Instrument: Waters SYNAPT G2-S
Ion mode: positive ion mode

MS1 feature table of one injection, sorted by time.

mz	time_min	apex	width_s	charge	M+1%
837.6101	13.85	6.4e3	108	-	-
811.4635	13.85	6.4e3	39	1	52
627.2898	13.85	5.2e3	34	-	-
702.5040	13.85	4.8e3	51	1	46
807.4763	13.85	4.1e3	43	3	170
834.5058	13.85	3.7e3	90	-	-
836.5160	13.85	3.3e3	51	-	-
807.4210	13.85	3.3e3	34	2	99
808.2123	13.85	3.3e3	26	-	-
808.0323	13.85	3.3e3	46	-	-
773.5857	13.85	3.2e3	64	-	-
808.2655	13.85	2.7e3	34	-	-
807.0322	13.85	2.7e3	48	3	85
798.5936	13.85	2.7e3	25	-	-
806.4506	13.85	1.8e3	39	-	-
807.5139	13.93	8.4e3	43	-	-
707.4992	13.93	7.0e3	13	-	-
830.4976	13.93	6.6e3	16	-	-
806.4646	13.93	5.4e3	30	2	88
667.2796	13.93	5.4e3	43	-	-
808.3429	13.93	4.2e3	39	-	-
808.2313	13.93	3.8e3	30	-	-
806.8770	13.93	3.7e3	35	-	-
641.2656	13.93	3.6e3	48	-	-
833.5079	13.93	3.5e3	30	-	-
799.5621	13.93	3.2e3	21	-	-
807.7740	13.93	2.5e3	34	-	-
814.6142	13.93	2.4e3	69	-	-
807.8679	13.93	2.4e3	39	3	118
807.2095	13.93	2.2e3	34	-	-
806.7233	13.93	1.8e3	26	-	-
800.4574	14.00	8.4e3	12	-	-
748.5036	14.00	8.0e3	12	1	54
828.4733	14.00	7.2e3	21	-	-
651.5308	14.00	5.2e3	30	-	-
798.5697	14.00	4.4e3	34	-	-
601.2727	14.00	2.6e3	25	-	-
203.1789	14.00	2.3e3	55	-	-
809.0900	14.00	1.8e3	35	-	-
838.5153	14.06	1.1e4	25	1	51
283.2620	14.06	8.5e3	25	-	-
344.2610	14.06	8.1e3	18	-	-
317.0623	14.06	6.0e3	43	-	-
718.5333	14.06	5.5e3	44	-	-
441.2377	14.06	4.9e3	51	-	-
520.3731	14.06	4.8e3	30	-	-
425.3220	14.14	5.2e3	42	-	-
463.2200	14.14	5.0e3	51	-	-
335.0724	14.14	4.3e3	39	-	-
485.2013	14.14	4.3e3	43	-	-
155.0104	14.14	4.1e3	51	-	-
775.5561	14.14	4.1e3	30	-	-
280.0958	14.14	2.8e3	129	-	-
647.4977	14.20	1.1e4	26	1	47
678.4671	14.20	1.0e4	25	1	50
813.6105	14.20	1.0e4	69	-	-
704.4828	14.20	1.0e4	18	-	-
681.2376	14.20	9.0e3	43	1	39
802.5858	14.20	7.3e3	18	-	-
748.5187	14.20	7.2e3	23	1	60
788.5936	14.20	5.6e3	34	-	-
822.5994	14.20	3.6e3	78	-	-
639.2870	14.20	3.1e3	39	-	-
656.5429	14.20	2.6e3	48	-	-
798.6009	14.20	2.5e3	30	-	-
848.6149	14.20	2.5e3	34	-	-
747.4883	14.29	1.1e4	18	-	-
419.2321	14.29	1.1e4	21	-	-
475.2949	14.29	1.0e4	21	-	-
719.4583	14.29	6.9e3	21	-	-
814.5452	14.29	6.8e3	39	-	-
719.5386	14.29	6.7e3	48	-	-
743.4608	14.29	6.7e3	39	-	-
836.5415	14.29	6.5e3	30	-	-
741.4436	14.29	6.2e3	26	-	-
825.5696	14.29	6.1e3	21	-	-
599.4390	14.29	5.8e3	18	-	-
510.3518	14.29	5.0e3	21	-	-
834.5342	14.29	4.0e3	25	-	-
817.4749	14.29	3.9e3	26	-	-
827.5943	14.29	3.6e3	39	-	-
577.5161	14.29	3.4e3	51	-	-
620.2876	14.29	2.0e3	21	-	-
635.5203	14.35	8.3e3	55	-	-
311.2360	14.35	6.8e3	25	-	-
783.4316	14.35	6.4e3	39	-	-
293.2254	14.35	5.6e3	25	-	-
768.5890	14.35	4.9e3	43	1	52
617.5096	14.35	3.4e3	95	-	-
608.4935	14.35	3.4e3	99	-	-
809.5309	14.35	3.3e3	39	-	-
772.5091	14.35	3.0e3	25	-	-
662.5893	14.35	2.6e3	37	-	-
561.2775	14.35	2.4e3	23	-	-
593.5128	14.35	2.1e3	68	-	-
579.5311	14.35	1.9e3	30	-	-
281.0503	14.43	1.0e4	21	-	-
551.5007	14.43	8.0e3	95	1	43
621.5424	14.43	6.8e3	99	1	45
589.4795	14.43	6.5e3	99	1	41
177.1116	14.43	6.4e3	30	-	-
816.5464	14.43	5.8e3	21	-	-
133.0859	14.43	5.5e3	30	-	-
800.5729	14.43	5.3e3	39	1	47
642.5232	14.43	5.2e3	39	-	-
845.7165	14.43	5.0e3	99	1	60
537.4847	14.43	4.9e3	99	-	-
780.4796	14.43	4.8e3	12	-	-
739.4634	14.43	4.1e3	30	-	-
670.5567	14.43	4.1e3	78	-	-
699.5922	14.43	3.0e3	90	-	-
774.5594	14.50	1.1e4	39	1	49
794.6040	14.50	8.0e3	48	1	64
790.5693	14.50	7.6e3	35	-	-
603.5295	14.50	5.8e3	83	-	-
607.3857	14.50	5.7e3	51	-	-
808.5189	14.56	1.0e4	55	1	54
824.5693	14.56	8.0e3	69	-	-
797.5467	14.56	5.1e3	43	-	-
740.4644	14.56	5.1e3	21	-	-
357.1459	14.56	4.4e3	46	-	-
387.2830	14.56	2.5e3	39	-	-
800.5872	14.56	2.2e3	25	-	-
456.2160	14.64	9.9e3	18	-	-
793.4758	14.64	7.4e3	43	-	-
309.2199	14.64	7.1e3	18	-	-
478.1975	14.64	6.0e3	18	-	-
812.5430	14.64	5.1e3	21	-	-
809.4483	14.64	4.2e3	34	-	-
817.5786	14.64	3.0e3	43	-	-
263.2363	14.70	6.5e3	21	-	-
822.5889	14.70	3.5e3	43	-	-
549.4856	14.70	1.9e3	18	-	-
842.5809	14.79	5.5e3	51	-	-
311.2935	14.79	4.6e3	25	-	-
388.2502	14.79	4.6e3	18	-	-
783.3281	14.79	4.1e3	21	1	61
784.0227	14.79	4.1e3	30	-	-
783.6426	14.79	3.8e3	30	-	-
783.9076	14.79	3.7e3	25	-	-
784.0699	14.79	3.7e3	25	-	-
547.2408	14.79	3.6e3	23	-	-
791.5494	14.79	2.7e3	30	-	-
783.4998	14.85	3.7e3	48	2	81
783.8057	14.85	3.3e3	25	-	-
581.2829	14.85	3.0e3	26	-	-
783.2245	14.85	2.9e3	30	-	-
708.5089	14.93	1.1e4	16	-	-
251.0462	14.93	7.6e3	21	-	-
721.5022	14.93	7.1e3	25	-	-
772.5324	14.93	4.8e3	56	-	-
784.1627	14.93	3.2e3	21	-	-
804.5028	14.93	3.1e3	39	-	-
783.1919	14.93	2.3e3	25	-	-
783.1274	14.93	2.2e3	26	3	176
849.5457	15.00	1.1e4	21	-	-
590.3553	15.00	1.1e4	43	-	-
792.4919	15.00	9.7e3	26	1	43
787.4624	15.00	8.0e3	30	1	60
783.5193	15.00	6.8e3	56	1	74
607.4898	15.00	6.2e3	99	-	-
801.5358	15.00	5.9e3	55	-	-
784.4802	15.00	5.7e3	30	-	-
515.3086	15.00	5.0e3	25	-	-
836.5299	15.00	4.5e3	60	1	58
783.8631	15.00	4.5e3	21	-	-
783.9565	15.00	4.0e3	30	2	60
636.5234	15.00	3.4e3	94	-	-
805.4791	15.00	3.3e3	39	-	-
808.6973	15.00	2.7e3	25	-	-
682.5580	15.00	2.7e3	51	-	-
810.5259	15.06	5.4e3	39	-	-
782.4721	15.06	4.8e3	39	-	-
813.5561	15.06	3.4e3	39	-	-
698.5897	15.06	3.3e3	99	-	-
846.6015	15.06	3.1e3	43	1	75
696.5733	15.06	3.0e3	85	-	-
784.0536	15.06	2.9e3	39	-	-
523.4690	15.06	2.5e3	103	-	-
714.5035	15.14	1.1e4	18	1	37
844.5975	15.14	5.3e3	39	-	-
573.4850	15.14	4.8e3	18	-	-
776.4566	15.14	4.8e3	21	-	-
841.5725	15.14	4.5e3	43	-	-
802.4717	15.14	3.0e3	26	1	74
773.5367	15.14	2.9e3	23	-	-
133.0860	15.21	7.4e3	23	-	-
788.5314	15.21	7.0e3	26	-	-
177.1115	15.21	6.9e3	23	-	-
740.4611	15.21	3.9e3	34	-	-
815.5558	15.21	3.4e3	30	-	-
774.5849	15.21	2.7e3	39	-	-
720.5404	15.21	2.5e3	30	-	-
649.5123	15.21	2.4e3	55	-	-
579.5306	15.21	2.1e3	21	-	-
780.4977	15.29	9.2e3	25	-	-
736.4859	15.29	9.2e3	18	-	-
684.5736	15.29	6.2e3	39	-	-
788.5476	15.29	5.4e3	30	-	-
816.5649	15.29	4.4e3	26	-	-
